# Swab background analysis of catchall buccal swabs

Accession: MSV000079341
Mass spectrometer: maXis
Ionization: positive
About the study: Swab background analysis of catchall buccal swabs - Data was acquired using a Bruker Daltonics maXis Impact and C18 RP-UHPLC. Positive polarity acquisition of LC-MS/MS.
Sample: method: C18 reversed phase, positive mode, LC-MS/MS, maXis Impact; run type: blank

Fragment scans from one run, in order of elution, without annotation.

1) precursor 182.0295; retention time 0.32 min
Tall, above 30% of base peak at m/z 80.947 97.969 113.963 130.983 144.997.
Medium, 5-30% at m/z 94.961 95.974 99.977 108.976 112.972 114.978 118.942 124.972 126.987 128.936 128.967 131.979 140.977 141.003 154.994 155.996 159.013.

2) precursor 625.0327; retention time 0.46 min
Tall, above 30% of base peak at m/z 622.028 623.031.
Medium, 5-30% at m/z 477.990 540.005.
Short, below 5% at m/z 393.970 558.015.

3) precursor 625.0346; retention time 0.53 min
Tall, above 30% of base peak at m/z 622.028 623.030.
Medium, 5-30% at m/z 477.989 540.006 558.014.
Short, below 5% at m/z 393.970 413.975 475.992.

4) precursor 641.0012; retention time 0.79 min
Tall, above 30% of base peak at m/z 278.995 373.955 393.977 413.986 518.014 518.999 530.718 582.010 597.973 602.020 603.031 631.474 641.003.
Medium, 5-30% at m/z 139.051 375.962 394.978 405.043 455.980 459.841 513.411 540.375 600.016.

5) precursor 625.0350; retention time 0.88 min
Tall, above 30% of base peak at m/z 622.029 623.031.
Medium, 5-30% at m/z 477.988 540.004.

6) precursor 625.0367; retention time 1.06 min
Tall, above 30% of base peak at m/z 622.028 623.031.
Medium, 5-30% at m/z 477.987 540.005 558.015.
Short, below 5% at m/z 393.970.

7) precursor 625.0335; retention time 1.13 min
Tall, above 30% of base peak at m/z 622.029 623.031.
Medium, 5-30% at m/z 477.988 540.005 558.015.
Short, below 5% at m/z 393.971 475.992 541.008.

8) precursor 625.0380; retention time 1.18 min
Tall, above 30% of base peak at m/z 622.029 623.031.
Medium, 5-30% at m/z 477.990 540.005 541.009.
Short, below 5% at m/z 393.969 475.993 558.016.

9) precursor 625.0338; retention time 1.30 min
Tall, above 30% of base peak at m/z 622.029 623.031.
Medium, 5-30% at m/z 475.991 477.988 540.005 558.015.

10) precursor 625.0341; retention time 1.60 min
Tall, above 30% of base peak at m/z 622.028 623.031.
Medium, 5-30% at m/z 477.988 540.005.
Short, below 5% at m/z 475.994 558.013.

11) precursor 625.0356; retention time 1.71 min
Tall, above 30% of base peak at m/z 622.029 623.030.
Medium, 5-30% at m/z 477.990 540.005.
Short, below 5% at m/z 393.971 558.018.

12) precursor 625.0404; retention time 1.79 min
Tall, above 30% of base peak at m/z 622.028 623.031.
Medium, 5-30% at m/z 477.988 540.006.
Short, below 5% at m/z 455.989 558.016.

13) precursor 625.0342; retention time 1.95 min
Tall, above 30% of base peak at m/z 622.028 623.031.
Medium, 5-30% at m/z 477.990 540.006 558.015.

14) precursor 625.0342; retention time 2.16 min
Tall, above 30% of base peak at m/z 622.029 623.031.
Medium, 5-30% at m/z 477.989 540.007.
Short, below 5% at m/z 393.969 455.988 541.008 558.019.

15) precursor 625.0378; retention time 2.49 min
Tall, above 30% of base peak at m/z 622.029 623.031.
Medium, 5-30% at m/z 393.969 477.989 540.004 558.016.
Short, below 5% at m/z 413.978 541.011.

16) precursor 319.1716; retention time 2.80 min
Tall, above 30% of base peak at m/z 319.171.
Medium, 5-30% at m/z 84.954 112.073 119.898 124.997 135.908 175.144 176.938 182.905 188.978 194.945 201.856 210.852 216.136 218.948 232.844 237.883 252.871 289.144 295.904 296.870 303.102.

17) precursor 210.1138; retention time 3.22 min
Tall, above 30% of base peak at m/z 106.065 108.068 123.090 134.048 149.071.
Medium, 5-30% at m/z 86.057 90.912 92.047 94.067 103.055 104.050 107.067 121.076 122.058 122.085 124.079 125.990 130.062 135.050 142.943 150.079 168.966.

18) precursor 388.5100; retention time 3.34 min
Tall, above 30% of base peak at m/z 115.960 129.102 143.984 172.089 177.020 197.010 200.257 211.045 216.127 227.140 229.929 231.914 249.939 259.863 267.167 271.917 284.840 296.920 297.980 317.945 351.960 371.961.

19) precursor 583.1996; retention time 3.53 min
Tall, above 30% of base peak at m/z 303.097 558.013.
Medium, 5-30% at m/z 165.096 234.132 266.009 277.950 299.063 303.182 304.102 306.177 320.119 320.977 324.960 340.885 351.136 357.038 400.092 422.148 461.202 498.120 520.276 558.945.

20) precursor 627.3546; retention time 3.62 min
Tall, above 30% of base peak at m/z 624.032 627.354.
Medium, 5-30% at m/z 541.997.
Short, below 5% at m/z 243.069 278.899 290.953 292.117 351.957 360.734 395.960 410.784 436.891 442.762 477.994 483.904 488.876 509.885 555.019 619.551 622.020 623.036 625.039.

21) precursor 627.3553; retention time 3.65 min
Tall, above 30% of base peak at m/z 624.033 625.038 627.354.
Medium, 5-30% at m/z 149.971 151.015 172.069 270.000 303.102 318.038 333.959 335.303 359.840 397.975 398.828 415.969 417.968 423.003 477.988 494.727 542.014 621.820 622.023.

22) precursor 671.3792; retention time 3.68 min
Tall, above 30% of base peak at m/z 671.381.
Medium, 5-30% at m/z 256.880 314.890 355.947 404.035 420.353 430.886 441.420 477.244 503.651 506.752 519.166 519.987 521.035 539.991 603.035 619.017 622.162 623.029 624.020 628.072 648.728.

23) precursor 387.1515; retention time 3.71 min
Tall, above 30% of base peak at m/z 387.153.
Medium, 5-30% at m/z 112.923 115.961 133.967 157.043 164.923 192.063 194.010 221.104 226.870 227.830 230.104 233.066 233.968 245.116 254.093 268.998 272.974 280.009 296.966 345.186 363.227.

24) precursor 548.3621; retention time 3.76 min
Tall, above 30% of base peak at m/z 103.076.
Medium, 5-30% at m/z 104.087 137.095 147.101 176.906 237.133 263.935 266.201 307.940 315.949 328.093 337.976 340.184 376.097 385.248 417.927 434.857 440.172 479.174 507.491 535.782 548.359.

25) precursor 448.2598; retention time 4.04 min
Tall, above 30% of base peak at m/z 405.210 448.259.
Medium, 5-30% at m/z 173.082 406.211.
Short, below 5% at m/z 125.053 130.103 136.953 155.073 172.103 199.102 217.108 230.047 245.124 283.125 288.084 313.204 332.817 366.234 369.120 371.807 381.433 406.717.

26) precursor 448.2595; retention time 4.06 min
Tall, above 30% of base peak at m/z 405.207 448.261.
Medium, 5-30% at m/z 87.047 102.065 149.071 155.068 193.952 217.102 236.157 263.112 277.129 287.032 317.832 358.051 377.050 384.323 388.223 403.727 406.214 419.086 428.187 429.089.

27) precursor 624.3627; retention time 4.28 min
Tall, above 30% of base peak at m/z 622.029.
Medium, 5-30% at m/z 477.988 540.006 624.363.
Short, below 5% at m/z 475.993 558.014.

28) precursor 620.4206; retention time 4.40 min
Tall, above 30% of base peak at m/z 477.990 540.005 558.013.
Medium, 5-30% at m/z 245.936 267.941 289.943 290.929 291.937 331.956 351.960 353.955 393.969 413.978 415.973 455.987 457.982 475.994 478.985 541.007.
Short, below 5% at m/z 311.946 333.950 395.971.

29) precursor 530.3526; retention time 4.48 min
Tall, above 30% of base peak at m/z 103.076 530.356.
Medium, 5-30% at m/z 85.066 87.079 89.062 104.079 117.094 131.078 133.086 145.084 147.099 183.118 206.084 215.123 232.933 281.065 342.090 348.129 381.282 405.959 410.200 528.750.

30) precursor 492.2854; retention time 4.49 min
Tall, above 30% of base peak at m/z 492.285.
Medium, 5-30% at m/z 90.063 107.969 112.054 170.089 171.115 172.097 183.113 193.029 200.108 224.895 240.950 249.038 269.063 316.830 349.729 350.038 371.167 389.823 402.298 405.214 433.234.
